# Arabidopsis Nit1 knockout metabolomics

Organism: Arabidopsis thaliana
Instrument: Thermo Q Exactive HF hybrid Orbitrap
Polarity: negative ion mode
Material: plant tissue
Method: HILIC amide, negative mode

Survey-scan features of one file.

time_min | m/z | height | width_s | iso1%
5.28 | 119.266 | 2.4e6 | 3 | -
5.28 | 119.269 | 1.3e6 | 3 | -
5.28 | 315.012 | 1.0e6 | 2 | 11
5.28 | 241.002 | 8.3e5 | 2 | -
5.28 | 95.951 | 7.8e5 | 3 | -
5.28 | 446.047 | 6.4e5 | 3 | 33
5.28 | 119.517 | 4.7e5 | 3 | -
5.28 | 169.040 | 4.6e5 | 5 | -
5.28 | 98.955 | 4.4e5 | 3 | -
5.28 | 395.192 | 4.4e5 | 5 | -
5.28 | 223.028 | 4.2e5 | 3 | -
5.28 | 474.080 | 3.7e5 | 2 | -
5.29 | 320.959 | 5.1e5 | 3 | -
5.29 | 379.943 | 4.5e5 | 2 | -
5.29 | 575.033 | 3.4e5 | 2 | -
5.29 | 194.927 | 3.2e5 | 3 | -
5.30 | 91.002 | 1.8e6 | 3 | -
5.30 | 185.017 | 5.6e5 | 4 | -
5.30 | 254.031 | 2.7e5 | 21 | -
5.30 | 187.860 | 2.2e6 | 6 | -
5.30 | 189.857 | 1.4e6 | 6 | -
5.30 | 216.877 | 4.5e5 | 8 | -
5.31 | 112.987 | 2.3e6 | 11 | -
5.31 | 214.880 | 1.6e6 | 6 | -
5.31 | 197.807 | 1.5e6 | 3 | -
5.31 | 302.088 | 7.0e5 | 3 | 14
5.31 | 379.198 | 5.0e5 | 3 | 19
5.31 | 475.146 | 3.5e5 | 3 | -
5.32 | 129.018 | 4.5e6 | 15 | -
5.32 | 241.899 | 1.2e6 | 4 | -
5.32 | 351.862 | 8.7e5 | 3 | 10
5.32 | 199.804 | 8.0e5 | 3 | -
5.32 | 355.856 | 3.1e5 | 3 | -
5.33 | 116.927 | 2.8e5 | 9 | -
5.33 | 243.899 | 3.6e5 | 7 | -
5.33 | 61.988 | 3.3e5 | 4 | -
5.34 | 91.002 | 1.9e6 | 8 | -
5.34 | 554.347 | 1.1e6 | 3 | 30
5.35 | 128.034 | 3.4e6 | 3 | -
5.35 | 574.037 | 3.1e5 | 3 | -
5.36 | 195.810 | 1.6e6 | 2 | -
5.36 | 327.109 | 1.1e6 | 4 | 17
5.36 | 87.007 | 8.1e5 | 7 | -
5.36 | 132.867 | 7.0e5 | 2 | -
5.36 | 497.131 | 4.6e5 | 3 | 21
5.37 | 223.046 | 2.7e5 | 6 | -
5.38 | 130.022 | 2.9e5 | 10 | 14
5.39 | 481.121 | 1.3e6 | 4 | 21
5.39 | 85.028 | 1.1e6 | 12 | -
5.39 | 175.024 | 7.0e5 | 8 | 8
5.39 | 292.083 | 4.5e5 | 3 | 16
5.39 | 136.862 | 3.1e5 | 9 | -
5.39 | 146.965 | 3.1e5 | 3 | -
5.40 | 347.026 | 1.8e6 | 8 | 15
5.40 | 71.013 | 1.2e6 | 3 | -
5.40 | 145.013 | 9.2e5 | 17 | 5
5.40 | 365.036 | 6.3e5 | 8 | -
5.40 | 400.074 | 5.2e5 | 3 | 18
5.40 | 133.013 | 5.0e5 | 2 | -
5.40 | 83.013 | 4.5e5 | 4 | -
5.40 | 189.003 | 3.8e5 | 4 | -
5.40 | 441.198 | 3.4e5 | 5 | 23
5.40 | 311.135 | 3.2e5 | 5 | 8
5.41 | 492.104 | 4.4e6 | 2 | 20
5.41 | 325.114 | 1.1e6 | 4 | 14
5.41 | 194.049 | 3.4e5 | 3 | -
5.42 | 363.074 | 5.3e5 | 3 | 13
5.42 | 119.034 | 4.9e5 | 3 | -
5.42 | 122.975 | 4.8e5 | 14 | -
5.42 | 441.144 | 3.9e5 | 3 | -
5.42 | 170.996 | 3.1e5 | 3 | -
5.44 | 207.029 | 3.8e6 | 3 | 11
5.44 | 248.080 | 6.9e5 | 6 | 33
5.46 | 111.008 | 1.4e6 | 7 | -
5.47 | 560.021 | 9.1e5 | 2 | 21
5.47 | 120.016 | 7.5e5 | 3 | -
5.47 | 120.019 | 3.9e5 | 4 | -
5.47 | 337.362 | 2.6e5 | 4 | -
5.48 | 419.029 | 7.1e5 | 3 | -
5.48 | 297.119 | 4.1e6 | 4 | 15
5.48 | 84.768 | 2.5e6 | 5 | -
5.48 | 115.002 | 2.1e6 | 5 | -
5.48 | 179.071 | 1.6e6 | 5 | 10
5.48 | 149.023 | 1.5e6 | 5 | 12
5.48 | 84.769 | 1.4e6 | 4 | -
5.48 | 164.047 | 1.3e6 | 4 | 7
5.48 | 437.040 | 8.7e5 | 3 | -
5.48 | 270.044 | 7.9e5 | 2 | -
5.48 | 438.998 | 7.6e5 | 6 | 26
5.48 | 531.100 | 7.2e5 | 7 | 26
5.48 | 121.028 | 6.8e5 | 6 | -
5.48 | 497.168 | 5.7e5 | 5 | -
5.48 | 85.019 | 4.2e5 | 5 | -
5.48 | 385.154 | 3.6e5 | 3 | -
5.48 | 679.153 | 3.3e5 | 2 | 46
5.48 | 481.120 | 3.1e5 | 3 | -
5.49 | 533.167 | 2.8e5 | 2 | -
5.50 | 307.084 | 6.1e5 | 4 | -
5.51 | 151.025 | 1.1e6 | 4 | -
5.51 | 502.015 | 3.8e5 | 2 | -
5.51 | 320.959 | 3.1e5 | 2 | -
5.51 | 98.955 | 3.1e5 | 5 | -
5.52 | 514.019 | 3.3e6 | 2 | 16
5.52 | 108.515 | 1.4e6 | 3 | -
5.52 | 319.094 | 7.8e5 | 4 | 9
5.52 | 108.518 | 6.8e5 | 3 | -
5.52 | 119.034 | 6.5e5 | 7 | -
5.52 | 438.054 | 4.9e5 | 3 | -
5.52 | 869.132 | 4.8e5 | 2 | -
5.52 | 192.051 | 3.4e5 | 3 | -
5.52 | 338.966 | 2.7e5 | 7 | -
5.54 | 97.003 | 2.1e6 | 2 | -
5.55 | 645.258 | 5.2e5 | 3 | 39
5.55 | 484.060 | 4.2e5 | 2 | -
5.55 | 444.100 | 3.4e5 | 3 | 13
5.56 | 114.030 | 2.9e6 | 3 | 5
5.56 | 478.088 | 7.8e5 | 3 | 18
5.56 | 158.033 | 5.1e5 | 4 | -
5.56 | 140.009 | 3.9e5 | 4 | -
5.56 | 147.029 | 3.1e5 | 13 | -
5.56 | 325.114 | 2.8e5 | 6 | -
5.56 | 220.032 | 4.2e5 | 3 | -
5.56 | 72.992 | 2.9e5 | 4 | -
5.57 | 91.002 | 2.0e6 | 3 | 4
5.57 | 250.072 | 1.7e6 | 3 | 15
5.57 | 85.028 | 6.2e5 | 1 | -
5.57 | 116.927 | 4.8e5 | 6 | -
5.57 | 237.040 | 4.3e5 | 9 | -
5.57 | 174.012 | 4.0e5 | 11 | -
5.57 | 287.077 | 3.5e5 | 4 | -
5.58 | 319.067 | 4.6e6 | 4 | 13
5.58 | 347.026 | 7.8e5 | 10 | -
5.58 | 405.177 | 6.6e5 | 2 | 18
5.58 | 338.089 | 5.2e5 | 4 | -
5.58 | 365.124 | 3.4e5 | 3 | 19
5.58 | 189.857 | 3.1e5 | 7 | -
5.59 | 214.880 | 5.3e5 | 7 | -
5.59 | 187.860 | 4.8e5 | 7 | -
5.59 | 241.899 | 3.0e5 | 7 | -
5.59 | 146.965 | 3.4e5 | 9 | -
5.60 | 211.024 | 4.2e6 | 4 | 10
5.60 | 228.993 | 3.7e6 | 12 | -
5.60 | 129.018 | 3.6e6 | 11 | 5
5.60 | 99.008 | 2.9e6 | 12 | -
5.60 | 228.000 | 8.5e5 | 11 | -
5.60 | 115.003 | 7.0e5 | 2 | 4
5.60 | 101.023 | 5.8e5 | 15 | -
5.60 | 315.109 | 4.6e5 | 4 | 19
5.60 | 365.036 | 3.1e5 | 10 | 17
5.61 | 111.008 | 1.6e6 | 11 | 7
5.61 | 85.028 | 7.2e5 | 5 | -
5.61 | 356.084 | 4.2e5 | 5 | -
5.61 | 321.046 | 3.5e5 | 6 | -
5.62 | 275.152 | 1.2e6 | 4 | -
5.62 | 112.984 | 3.6e5 | 21 | -
5.63 | 474.148 | 3.4e5 | 6 | 22
5.63 | 326.109 | 2.8e5 | 4 | -
5.64 | 91.002 | 2.0e6 | 13 | -
5.64 | 132.867 | 7.5e5 | 8 | -
5.64 | 133.050 | 6.0e5 | 8 | 11
5.64 | 838.243 | 4.8e5 | 5 | 38
5.64 | 134.864 | 4.7e5 | 8 | -
5.64 | 241.035 | 4.4e5 | 6 | 14
5.64 | 299.090 | 3.2e5 | 4 | -
5.64 | 72.992 | 3.0e5 | 8 | -
5.65 | 191.019 | 1.7e6 | 12 | 8
5.65 | 489.152 | 9.9e5 | 2 | 23
5.65 | 351.166 | 5.5e5 | 2 | -
5.65 | 405.177 | 3.8e5 | 2 | -
5.65 | 339.053 | 2.8e5 | 5 | -
5.66 | 209.066 | 3.5e5 | 5 | -
5.66 | 471.209 | 3.3e5 | 3 | 25
5.66 | 229.997 | 2.7e5 | 11 | -
5.66 | 85.028 | 6.4e5 | 5 | -
5.66 | 535.145 | 3.9e5 | 4 | -
5.67 | 544.168 | 4.1e6 | 4 | 27
5.67 | 133.013 | 2.7e6 | 4 | -
5.67 | 508.099 | 1.6e6 | 3 | 18
5.67 | 561.158 | 1.5e6 | 4 | 26
5.67 | 464.278 | 1.2e6 | 4 | 24
5.67 | 498.162 | 6.7e5 | 4 | 27
5.67 | 175.024 | 6.0e5 | 11 | -
5.67 | 408.043 | 4.4e5 | 2 | 15
5.67 | 534.139 | 4.3e5 | 5 | -
5.68 | 133.050 | 6.5e5 | 5 | -
5.68 | 115.002 | 6.4e5 | 5 | -
5.68 | 510.075 | 5.0e5 | 3 | 19
5.68 | 100.003 | 3.5e5 | 11 | -
5.68 | 325.078 | 3.2e5 | 7 | -
5.68 | 63.503 | 3.1e5 | 12 | -
5.69 | 236.005 | 3.7e6 | 12 | 8
5.69 | 192.033 | 8.1e5 | 7 | -
5.69 | 208.985 | 3.3e5 | 11 | -
5.69 | 384.061 | 3.1e5 | 6 | 14
5.70 | 161.045 | 3.0e5 | 7 | -
5.70 | 341.124 | 1.6e6 | 4 | 17
5.70 | 457.208 | 8.6e5 | 3 | 27
5.70 | 411.203 | 6.1e5 | 3 | 21
5.70 | 407.110 | 4.3e5 | 2 | -
5.71 | 306.962 | 1.0e6 | 2 | -
